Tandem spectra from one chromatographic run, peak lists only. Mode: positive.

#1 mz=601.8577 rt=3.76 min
133.0851=100,
89.0591=81,
601.8611=65,
593.3496=55,
177.1129=40,
298.1670=27,
590.8633=26,
591.3670=25,
593.8547=21,
599.3812=16,
594.3360=13,
364.2089=13,
254.1465=13,
210.1133=12

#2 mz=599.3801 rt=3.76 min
89.0587=100,
133.0856=99,
599.3826=89,
593.3518=78,
590.8709=69,
177.1100=58,
144.0799=39,
597.3005=36,
591.3649=35,
591.8781=32,
103.0396=28,
254.1398=26,
265.1594=22,
593.8436=21

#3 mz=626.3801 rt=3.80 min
623.0317=100,
133.0864=28,
624.0330=24,
89.0591=20,
177.1120=11,
623.8738=9,
221.1392=7,
155.0995=7,
245.9351=7,
87.0433=7,
624.3760=7,
265.1691=6,
622.0339=6,
246.9204=5

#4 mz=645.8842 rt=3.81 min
645.8863=100,
133.0845=60,
637.3737=36,
643.4130=34,
634.8914=30,
89.0584=28,
643.9035=20,
177.1138=19,
635.3960=17,
637.8729=16,
644.0020=12,
232.1301=11,
144.0786=9,
638.3829=9

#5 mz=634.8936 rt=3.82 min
133.0844=100,
89.0580=76,
633.3375=65,
177.1153=53,
80.0547=30,
199.1236=30,
221.1491=30,
144.0778=27,
232.1306=19,
626.8912=19,
210.1229=18,
276.1552=17,
188.1019=17,
243.1495=17

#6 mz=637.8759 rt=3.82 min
133.0845=100,
89.0586=93,
177.1120=42,
634.8974=34,
144.0769=31,
199.1309=25,
221.1356=25,
635.2571=21,
175.0944=20,
210.1183=20,
243.1479=19,
265.1687=19,
635.3875=17,
155.0988=16

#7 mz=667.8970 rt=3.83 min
667.9014=100,
665.9183=54,
665.4247=42,
659.3863=39,
133.0863=37,
657.4046=35,
89.0594=34,
254.1438=24,
656.8967=23,
177.1126=21,
660.3870=18,
144.0773=18,
265.1620=15,
276.1583=15

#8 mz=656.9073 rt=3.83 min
89.0587=100,
133.0855=71,
655.3479=57,
177.1123=50,
221.1382=36,
166.0907=24,
199.1211=24,
155.0985=20,
180.1027=17,
188.1031=17,
232.1288=16,
144.0788=16,
653.8607=16,
656.9160=15

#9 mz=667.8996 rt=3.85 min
667.9000=100,
89.0585=87,
133.0850=79,
177.1119=48,
659.3823=47,
665.4170=39,
665.9305=37,
657.9174=19,
664.3542=17,
656.8961=16,
657.4118=16,
659.8939=15,
144.0789=14,
87.0422=14

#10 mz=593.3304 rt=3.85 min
344.1718=100,
593.3342=98,
343.1671=68,
345.1775=47,
285.1593=25,
468.2511=22,
591.3213=15,
469.2488=7,
591.2854=7,
470.2577=7,
89.0603=6,
471.2635=6,
211.1189=5,
212.1253=5

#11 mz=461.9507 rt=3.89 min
133.0863=100,
89.0590=74,
177.1116=59,
124.0815=40,
102.0679=38,
155.0975=30,
146.0949=28,
243.1498=19,
265.1634=19,
168.1054=17,
80.0532=15,
446.2969=11,
126.0905=11,
221.1443=11

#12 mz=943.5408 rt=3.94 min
465.2835=100,
466.2874=32,
479.2627=22,
447.2748=20,
429.2626=20,
461.2533=16,
943.5469=16,
467.2930=10,
389.2330=9,
411.2525=9,
448.2809=7,
390.2406=5,
430.2730=4,
425.2389=4

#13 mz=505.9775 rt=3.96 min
89.0592=100,
133.0850=99,
177.1124=74,
155.0998=40,
146.0938=28,
102.0676=28,
221.1365=26,
124.0804=19,
503.2756=17,
87.0447=16,
80.0550=15,
199.1246=14,
117.0914=12,
131.0686=12

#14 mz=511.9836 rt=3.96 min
133.0863=100,
177.1116=70,
221.1368=66,
124.0826=61,
89.0601=60,
215.1269=54,
80.0537=45,
146.0939=39,
155.0990=36,
188.1082=32,
254.1450=26,
144.0786=26,
166.0866=22,
102.0648=19

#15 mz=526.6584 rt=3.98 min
89.0583=100,
133.0850=69,
177.1111=43,
144.0790=32,
221.1354=28,
188.1089=28,
80.0547=27,
155.1014=26,
146.0933=24,
102.0669=24,
232.1322=19,
175.0962=17,
87.0422=16,
243.1502=16

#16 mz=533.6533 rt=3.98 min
133.0864=100,
89.0589=47,
166.0912=34,
124.0810=32,
188.1036=29,
177.1127=26,
525.2873=22,
221.1412=22,
102.0654=21,
276.1606=17,
139.0572=16,
210.1117=15,
199.1244=15,
287.1671=14

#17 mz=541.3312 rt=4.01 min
133.0863=100,
89.0588=52,
221.1400=38,
177.1115=28,
215.1270=27,
146.0944=22,
155.0974=21,
523.3126=18,
102.0666=17,
166.0900=15,
175.0958=14,
303.1866=12,
212.1360=11,
188.1037=10

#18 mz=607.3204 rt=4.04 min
607.3265=100,
180.1022=52,
317.1495=32,
301.1556=30,
303.1701=28,
304.1731=12,
482.2248=7,
315.1273=6,
318.1604=6,
181.1078=5,
302.1589=5,
124.0724=4,
133.0918=4,
179.0909=4

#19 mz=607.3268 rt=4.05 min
607.3292=100,
180.1018=49,
303.1684=34,
301.1545=26,
317.1508=17,
315.1354=8,
302.1599=7,
304.1759=6,
133.0869=6,
181.1010=5,
182.0758=5,
319.1646=5,
318.1538=5,
316.1289=5

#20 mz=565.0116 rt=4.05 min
133.0844=100,
89.0589=35,
177.1123=33,
563.3585=31,
124.0774=17,
175.0992=15,
265.1692=14,
243.1564=13,
180.1023=12,
111.0718=12,
166.0867=12,
168.1052=12,
562.3510=12,
276.1553=11

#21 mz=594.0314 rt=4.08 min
345.1816=100,
177.1133=79,
133.0871=74,
221.1359=74,
199.1246=73,
470.2715=62,
89.0588=61,
466.2307=51,
80.0541=49,
344.1719=45,
243.1471=44,
346.1848=41,
592.3398=37,
591.3825=36

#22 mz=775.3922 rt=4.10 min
411.2275=100,
303.1710=82,
358.1307=50,
286.1453=49,
470.2683=43,
595.3525=35,
775.3838=31,
412.2298=30,
296.1292=27,
226.1237=26,
483.2028=24,
344.1794=23,
757.3806=22,
345.1777=21

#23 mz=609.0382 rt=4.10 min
180.1013=100,
303.1691=57,
89.0593=20,
304.1696=19,
133.0828=17,
181.1064=17,
607.3142=17,
484.2399=16,
177.1125=13,
485.2494=11,
301.1566=11,
221.1366=10,
319.1642=9,
168.1023=9

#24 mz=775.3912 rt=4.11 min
303.1690=100,
411.2283=58,
286.1437=56,
595.3448=33,
775.3888=30,
483.2069=27,
470.2621=26,
304.1722=24,
773.3909=21,
421.2114=20,
296.1300=20,
412.2310=18,
287.1479=16,
596.3507=14

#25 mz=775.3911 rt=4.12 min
303.1696=100,
411.2263=88,
775.3943=73,
286.1420=72,
296.1286=67,
595.3450=37,
483.2062=33,
345.1788=30,
226.1205=26,
421.2126=25,
596.3495=24,
412.2201=23,
757.3904=19,
773.3843=17

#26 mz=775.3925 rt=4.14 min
296.1287=100,
411.2292=91,
286.1448=81,
303.1706=77,
775.3943=55,
595.3450=48,
345.1803=41,
226.1215=27,
421.2139=25,
773.3702=23,
470.2597=20,
344.1660=20,
304.1710=18,
268.1432=18

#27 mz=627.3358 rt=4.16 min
624.0344=100,
309.1820=41,
150.0893=17,
184.0966=17,
625.0410=16,
625.3348=15,
126.0930=11,
395.9726=10,
291.1673=9,
166.0810=9,
207.1176=8,
477.9964=8,
133.0825=8,
371.2263=8

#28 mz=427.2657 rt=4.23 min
427.2641=100,
425.1889=12,
425.2260=9,
425.2815=9,
117.0937=8,
215.1322=7,
425.3093=6,
286.0450=6,
219.1284=6,
240.1074=6,
133.0878=6,
365.1617=5,
185.1215=5,
130.0573=5

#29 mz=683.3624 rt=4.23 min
391.1879=100,
266.1081=94,
204.1004=70,
293.1883=52,
194.1187=49,
126.0906=46,
303.1735=40,
681.3539=36,
683.3576=29,
319.1977=26,
220.1028=24,
389.1719=24,
392.1920=22,
595.3546=19

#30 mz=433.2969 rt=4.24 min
144.0444=100,
414.2372=36,
227.1438=21,
397.2791=21,
273.1859=21,
171.1019=19,
411.8985=18,
413.2938=17,
417.2517=16,
403.2002=15,
271.1591=15,
431.2148=15,
241.1483=14,
379.2756=13

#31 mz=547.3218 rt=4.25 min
547.3217=100,
299.1778=32,
298.1646=24,
422.2385=20,
545.3055=19,
447.2310=18,
301.1927=17,
544.3603=17,
89.0576=17,
427.0131=16,
529.2676=15,
300.1774=14,
443.2297=13,
229.0966=12

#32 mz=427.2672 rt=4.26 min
427.2662=100,
425.3034=9,
425.1822=8,
117.0914=7,
425.2491=5,
409.2523=4,
411.2364=4,
235.1252=3,
424.2825=3,
118.0951=3,
215.1249=3,
229.2019=3,
166.0872=3,
385.3423=3

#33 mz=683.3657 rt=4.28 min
266.0992=100,
391.1870=64,
194.1167=44,
293.1856=36,
683.3704=36,
681.3409=23,
204.1030=21,
303.1673=21,
192.1032=19,
248.0910=17,
392.1953=17,
319.1970=17,
681.3954=13,
180.0971=13

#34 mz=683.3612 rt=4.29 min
391.1834=100,
266.1014=87,
303.1692=46,
293.1847=45,
194.1151=30,
319.2036=26,
267.1071=23,
392.1884=21,
192.0986=21,
220.0962=21,
683.3642=17,
222.1118=17,
294.1909=17,
302.1596=15

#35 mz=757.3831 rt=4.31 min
270.1481=100,
303.1695=65,
268.1330=61,
395.2350=50,
595.3439=47,
344.1721=39,
280.1339=33,
405.2213=33,
469.2523=33,
301.1481=30,
345.1784=30,
393.2137=29,
593.3358=26,
470.2512=25

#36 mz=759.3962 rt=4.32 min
303.1688=100,
270.1482=99,
395.2319=90,
280.1349=78,
595.3487=64,
759.4036=55,
345.1803=47,
405.2108=36,
304.1770=34,
252.1405=31,
596.3519=30,
210.1261=30,
342.1284=28,
470.2634=26

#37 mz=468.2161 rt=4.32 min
468.2111=100,
296.1233=17,
408.1975=16,
126.0897=13,
282.1543=12,
324.1240=11,
409.2033=11,
268.1323=10,
344.1785=10,
169.0988=10,
280.1359=10,
342.1357=10,
396.1860=9,
254.1191=9

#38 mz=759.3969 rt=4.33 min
303.1682=100,
395.2330=90,
759.3993=68,
270.1481=60,
280.1328=57,
467.2194=40,
595.3565=26,
405.2193=24,
210.1273=23,
596.3562=22,
757.3858=22,
252.1384=21,
345.1787=18,
396.2352=17

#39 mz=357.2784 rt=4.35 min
357.2804=100,
247.1705=43,
235.1716=19,
201.1625=18,
133.1041=17,
211.1474=17,
161.1353=17,
248.1700=17,
181.1292=16,
323.2758=15,
177.1625=14,
134.1062=14,
147.1187=14,
135.0774=13

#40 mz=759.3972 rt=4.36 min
303.1691=100,
270.1505=80,
395.2312=79,
759.4006=63,
280.1325=58,
595.3447=45,
405.2152=38,
396.2372=35,
345.1776=30,
210.1274=30,
304.1758=30,
467.2148=24,
470.2644=22,
281.1360=17

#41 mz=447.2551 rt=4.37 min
447.2579=100,
237.0786=17,
431.3086=15,
386.0934=10,
161.0969=9,
423.2022=9,
412.2956=9,
245.1441=8,
271.1686=8,
358.2555=8,
411.2901=8,
282.1916=8,
213.1478=8,
225.1637=8

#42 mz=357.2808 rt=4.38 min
357.2812=100,
355.2416=16,
133.1013=15,
247.1643=15,
261.1880=11,
211.1466=10,
355.1841=10,
119.0835=9,
134.1003=9,
243.1720=9,
175.1562=9,
235.1326=9,
111.1156=8,
221.1471=8

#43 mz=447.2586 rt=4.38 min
447.2567=100,
193.0483=30,
411.2870=29,
429.2971=21,
430.2937=21,
139.1128=16,
173.0914=14,
192.9173=14,
445.2508=13,
255.1792=13,
257.1806=13,
362.2310=12,
413.2795=11,
404.2905=11

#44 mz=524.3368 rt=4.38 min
524.3371=100,
133.0842=20,
317.1784=12,
219.1281=11,
484.3625=10,
355.9457=9,
455.7237=9,
515.2799=9,
489.2388=9,
503.5038=9,
207.7839=9,
320.3320=9,
389.6659=9,
229.2022=8

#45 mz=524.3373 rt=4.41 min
524.3345=100,
521.3851=8,
522.2352=8,
151.1141=8,
109.1028=7,
390.1760=7,
183.0979=6,
476.3141=6,
235.1189=6,
247.1536=6,
146.0949=6,
468.3146=6,
521.3479=6,
363.1190=6

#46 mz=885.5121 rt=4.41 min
885.5091=100,
883.4993=55,
343.1628=23,
761.4351=21,
881.4892=20,
760.4125=16,
493.2691=13,
634.3558=13,
509.2407=12,
633.3333=12,
647.8535=12,
882.4659=11,
505.2232=11,
510.2615=11

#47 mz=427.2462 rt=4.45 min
427.2480=100,
267.1719=6,
411.2445=5,
425.2343=5,
425.2741=5,
389.2675=4,
161.1340=4,
344.2816=4,
390.2702=3,
424.7427=3,
327.1613=3,
303.2361=3,
357.2207=3,
117.0886=3

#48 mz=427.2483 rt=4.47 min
427.2524=100,
95.0874=8,
245.1541=8,
408.2863=7,
425.2104=7,
411.2960=7,
191.1120=7,
351.1637=6,
411.2620=6,
351.2307=5,
412.2089=5,
425.2491=5,
184.1211=5,
249.1816=5

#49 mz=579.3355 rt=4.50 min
579.3368=100,
577.3292=20,
576.3680=10,
193.7792=10,
564.3677=10,
178.0530=9,
373.7494=8,
125.0975=8,
559.3583=8,
577.7769=8,
395.7228=7,
511.2582=7,
89.0643=7,
330.1824=7

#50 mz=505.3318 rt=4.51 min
505.3332=100,
503.2904=9,
502.3003=8,
466.2773=7,
489.3325=7,
501.1570=6,
117.0919=5,
485.2809=5,
116.0656=5,
367.2566=5,
185.1293=5,
406.2757=5,
232.1394=4,
427.2947=4

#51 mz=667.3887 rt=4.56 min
667.3795=100,
89.0587=20,
665.3880=16,
377.2061=15,
212.9414=14,
375.2306=13,
202.1016=13,
257.2001=13,
418.2511=13,
285.8182=12,
341.0548=12,
549.9261=12,
570.3175=12,
661.2923=12

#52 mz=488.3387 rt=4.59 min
488.3327=100,
114.0552=65,
442.3340=18,
453.3358=13,
193.1229=10,
407.3305=10,
250.1472=10,
419.2344=8,
413.1927=8,
171.1202=8,
462.7759=8,
469.3302=8,
276.1269=7,
365.2411=7

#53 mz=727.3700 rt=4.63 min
727.3706=100,
602.2906=53,
477.1996=41,
603.2953=38,
417.1797=32,
459.1926=25,
584.2744=22,
725.3538=22,
478.2148=14,
375.1962=12,
585.2721=11,
344.1577=11,
357.1648=10,
725.4374=9

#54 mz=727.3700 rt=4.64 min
727.3706=100,
602.2873=79,
584.2812=46,
603.2917=37,
459.1886=35,
477.2034=33,
417.1807=17,
508.2437=14,
725.4229=11,
399.1811=11,
418.1841=10,
725.3431=10,
371.1771=10,
585.2896=9

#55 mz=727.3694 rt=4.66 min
727.3704=100,
602.2853=90,
477.2063=67,
603.2853=41,
584.2784=37,
604.2966=34,
475.1831=27,
468.2514=18,
593.3359=18,
600.2638=17,
459.2066=16,
469.2477=16,
411.2325=16,
478.1962=16

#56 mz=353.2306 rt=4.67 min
353.2291=100,
335.2196=31,
333.1991=15,
265.1913=14,
335.0406=13,
347.9618=13,
298.0233=12,
142.0800=11,
189.1164=11,
137.1368=11,
270.9250=10,
289.9731=10,
136.0731=9,
157.9988=9

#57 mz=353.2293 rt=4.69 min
353.2299=100,
309.6806=8,
167.0010=7,
177.1292=7,
298.1845=7,
173.0976=7,
233.1609=7,
251.2265=7,
346.7116=7,
210.0579=6,
335.2196=6,
351.0980=6,
211.1084=6,
174.0882=6

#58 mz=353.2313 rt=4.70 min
353.2285=100,
284.1143=15,
93.0692=13,
316.1036=13,
304.0663=12,
301.2044=11,
310.0083=10,
338.1597=10,
290.2256=10,
319.2164=10,
281.0822=9,
149.0845=9,
247.1593=9,
195.0985=8

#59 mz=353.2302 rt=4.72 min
317.2167=100,
159.1138=83,
173.1201=83,
107.0770=81,
107.0149=72,
299.2110=70,
174.1331=68,
231.0761=68,
310.1309=68,
341.0258=68,
213.1589=66,
170.1028=64,
99.0773=62,
123.1147=62

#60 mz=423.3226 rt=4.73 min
405.3108=100,
423.3239=69,
385.3148=31,
257.1869=27,
406.3164=26,
387.3078=21,
421.2526=19,
131.1192=18,
157.0959=16,
421.3295=16,
237.1585=15,
115.0874=14,
109.0929=13,
421.2952=12

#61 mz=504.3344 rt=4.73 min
504.3306=100,
444.3106=34,
199.1111=21,
116.0683=18,
205.1562=16,
443.1992=14,
445.2925=14,
179.1445=14,
476.1078=14,
300.2105=13,
472.3258=13,
487.2667=13,
309.2452=13,
424.3003=13

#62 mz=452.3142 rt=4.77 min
452.3129=100,
406.3054=25,
225.1855=10,
407.3033=10,
79.0534=7,
175.1149=7,
166.1259=7,
273.3087=6,
83.0851=6,
256.9842=6,
299.2028=6,
170.1147=5,
185.1371=5,
450.1878=5

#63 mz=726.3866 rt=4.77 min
726.3828=100,
599.2900=20,
343.1720=11,
344.1754=10,
583.2936=10,
601.2993=10,
541.2786=9,
416.1985=8,
434.2306=8,
441.0909=7,
708.3879=7,
717.4161=7,
249.1099=7,
459.2046=6

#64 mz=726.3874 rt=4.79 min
726.3816=100,
599.2833=34,
541.2778=28,
724.3584=18,
709.3524=17,
166.0845=15,
277.2136=15,
309.1310=14,
126.0897=13,
542.2872=13,
566.2666=13,
220.1678=12,
291.1172=12,
434.2347=12

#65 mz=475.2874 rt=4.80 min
475.2895=100,
472.3372=20,
473.2961=20,
429.2976=14,
259.2125=10,
188.1078=10,
130.9379=9,
171.0854=9,
116.0656=8,
322.1924=8,
405.4908=8,
209.1373=8,
312.1286=8,
95.0866=8

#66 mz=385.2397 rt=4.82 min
385.2362=100,
365.3154=29,
367.2261=23,
383.1642=19,
161.0927=16,
145.1021=16,
366.3208=16,
231.1343=14,
213.1286=13,
164.1152=13,
383.1933=12,
109.1042=11,
246.9998=11,
121.1041=10

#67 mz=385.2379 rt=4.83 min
385.2394=100,
383.1676=24,
365.3150=18,
213.1250=14,
101.0589=13,
367.2207=11,
351.0259=11,
161.0943=11,
149.0950=9,
231.1361=9,
383.2050=9,
289.1480=8,
329.2042=8,
201.1270=8

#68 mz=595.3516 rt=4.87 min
180.1023=100,
303.1693=64,
595.3487=40,
305.1871=26,
181.1067=22,
470.2621=14,
593.3256=13,
345.1714=12,
267.2184=12,
430.0920=12,
526.1834=11,
304.1697=11,
283.1856=9,
411.1427=9

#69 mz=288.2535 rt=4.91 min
288.2545=100,
242.2494=15,
246.1218=8,
228.2415=7,
144.0992=6,
174.9973=6,
102.0522=5,
127.1093=5,
286.2817=5,
83.0858=5,
270.2424=5,
205.2000=5,
120.0511=4,
88.0767=4

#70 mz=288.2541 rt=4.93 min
288.2548=100,
88.0737=23,
163.1471=10,
222.1093=9,
120.0618=9,
173.1329=8,
242.2553=8,
83.0850=8,
273.0806=8,
213.1496=7,
128.0594=7,
183.1429=7,
271.2456=7,
137.1303=7

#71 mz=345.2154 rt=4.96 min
343.2089=100,
345.2150=30,
285.1942=3,
146.0644=3,
284.1989=2,
172.0740=2,
343.1368=2,
286.2148=2,
184.0745=2,
163.1133=1,
305.1794=1,
175.1433=1,
155.1062=1,
190.0372=1

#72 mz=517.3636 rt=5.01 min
446.3272=100,
447.3289=35,
517.3696=31,
497.2798=19,
515.2930=17,
277.0267=14,
148.1204=14,
273.1185=12,
456.3065=12,
465.2563=11,
147.1147=11,
220.1195=10,
112.0836=10,
187.1472=10

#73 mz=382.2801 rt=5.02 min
171.1382=100,
365.2531=14,
172.1408=14,
382.2850=3,
363.3016=3,
127.1113=3,
221.1552=2,
173.1407=1,
121.1019=1,
270.1466=1,
171.0061=1,
319.2626=1,
147.1213=1,
177.1122=1

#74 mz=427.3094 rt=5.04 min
171.1383=100,
409.2801=20,
172.1408=18,
410.2839=3,
407.3284=2,
133.0863=2,
89.0600=2,
173.1387=2,
283.1744=2,
286.1970=1,
188.9552=1,
203.1461=1,
425.3253=1

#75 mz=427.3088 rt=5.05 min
171.1383=100,
172.1412=15,
409.2780=13,
89.0575=3,
410.2788=3,
149.1337=2,
407.2775=1,
407.3278=1,
425.2862=1,
409.2306=1,
221.1519=1,
427.3090=1,
286.1926=1

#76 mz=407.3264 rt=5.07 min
171.1381=100,
114.0900=23,
172.1402=12,
407.3250=11,
131.1180=9,
389.2708=8,
133.0842=7,
371.2550=7,
291.2313=7,
159.0801=6,
301.1773=6,
365.1528=6,
119.0855=5,
145.0986=5

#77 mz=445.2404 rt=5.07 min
445.2425=100,
429.2964=10,
430.3003=7,
319.1400=7,
411.2909=6,
443.2831=6,
151.0742=4,
443.3312=4,
145.1016=4,
147.1193=4,
275.0995=4,
245.1557=4,
291.1712=3,
393.2832=3

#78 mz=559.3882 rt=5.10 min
171.1375=100,
541.3577=18,
559.3893=12,
172.1405=10,
542.3635=7,
89.0593=4,
133.0844=4,
303.2166=2,
419.2278=1,
543.3622=1,
177.1105=1

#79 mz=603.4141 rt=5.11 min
171.1381=100,
585.3845=17,
603.4123=14,
172.1413=12,
133.0844=6,
89.0591=5,
586.3856=4,
463.2479=3,
177.1141=2,
221.1358=2,
175.1340=2,
303.2145=2,
173.1452=1

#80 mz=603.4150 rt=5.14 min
171.1385=100,
585.3873=18,
603.4133=16,
172.1423=10,
89.0589=7,
133.0845=7,
117.0915=7,
586.3911=5,
177.1169=3,
303.2154=3,
587.3849=3,
391.1394=3,
221.1442=2,
600.4467=2

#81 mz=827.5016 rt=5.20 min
827.4973=100,
391.2850=52,
355.2639=22,
373.2785=15,
310.2702=13,
337.2561=12,
171.1354=12,
309.2567=9,
374.2737=9,
435.2749=8,
639.3593=8,
807.5173=7,
191.1799=7,
392.2953=7

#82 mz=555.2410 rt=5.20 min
555.2438=100,
173.1328=39,
553.2623=39,
495.2216=23,
435.1979=18,
493.2446=16,
145.0989=15,
101.0576=13,
163.1531=13,
495.2593=13,
281.1943=9,
147.1255=9,
494.2140=8,
266.1398=8

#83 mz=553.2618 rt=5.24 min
553.2661=100,
173.1290=15,
493.2487=15,
233.1581=13,
473.2292=12,
411.2591=12,
495.2275=9,
131.0862=9,
551.3010=9,
213.1611=8,
192.0471=8,
433.2065=8,
445.2375=8,
231.1689=8

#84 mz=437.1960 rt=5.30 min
437.1949=100,
417.3099=10,
247.1780=9,
121.1008=7,
219.0660=6,
435.2497=6,
237.1659=5,
130.0912=5,
195.9455=5,
425.1690=5,
315.1412=5,
418.2548=5,
242.1539=5,
357.1410=5

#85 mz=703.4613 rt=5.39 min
355.2631=100,
373.2730=42,
337.2522=30,
356.2641=22,
374.2763=9,
338.2550=8,
319.2482=6,
243.1753=5,
211.1485=5,
285.2199=5,
357.2680=4,
217.1555=4,
267.2098=3,
286.2226=3

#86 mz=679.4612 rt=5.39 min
679.4615=100,
677.3385=2,
129.1038=2,
287.2193=2,
373.2949=2,
631.4492=2,
502.5825=2,
169.0701=2,
199.1469=2,
677.4222=2,
520.7997=2,
676.3654=2,
119.0981=2,
302.2281=2

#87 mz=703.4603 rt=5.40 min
355.2630=100,
373.2730=47,
356.2673=33,
337.2536=28,
374.2770=9,
357.2701=9,
243.1736=8,
338.2590=7,
213.1652=6,
319.2396=5,
227.1445=4,
131.0847=3,
391.2883=3,
267.2082=3

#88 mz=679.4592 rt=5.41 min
679.4592=100,
373.2667=3,
269.2107=2,
288.2471=2,
676.5148=2,
199.1336=2,
355.2634=2,
677.3746=2,
677.4367=2,
245.0856=2,
389.2524=2,
86.0967=2,
269.1886=2,
341.1235=2

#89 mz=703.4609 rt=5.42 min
355.2628=100,
373.2746=41,
356.2653=28,
337.2513=22,
374.2808=13,
338.2560=9,
357.2790=7,
391.2988=6,
279.2098=5,
339.2668=5,
701.4313=5,
243.1703=4,
145.0988=4,
159.1148=3

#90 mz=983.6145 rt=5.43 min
691.4288=100,
566.3489=60,
692.4383=43,
506.3280=35,
357.1475=32,
568.3660=18,
693.4388=17,
358.1497=16,
567.3608=16,
595.3394=12,
673.4446=12,
548.3361=10,
596.3575=10,
507.3202=9

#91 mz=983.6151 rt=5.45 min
691.4305=100,
566.3446=91,
692.4383=43,
357.1504=32,
567.3497=23,
506.3314=12,
693.4351=9,
508.3627=7,
568.3584=7,
595.3390=7,
632.4101=6,
519.3231=6,
668.3756=6,
130.0627=5

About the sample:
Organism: Homo sapiens
Mass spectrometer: maXis
Study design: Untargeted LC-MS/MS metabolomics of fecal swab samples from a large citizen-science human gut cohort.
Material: feces
Extract: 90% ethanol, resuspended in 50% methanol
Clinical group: unhealthy (not otherwise specified)
Project: AmericanGut3K dataset
Keywords: Fecal
Repository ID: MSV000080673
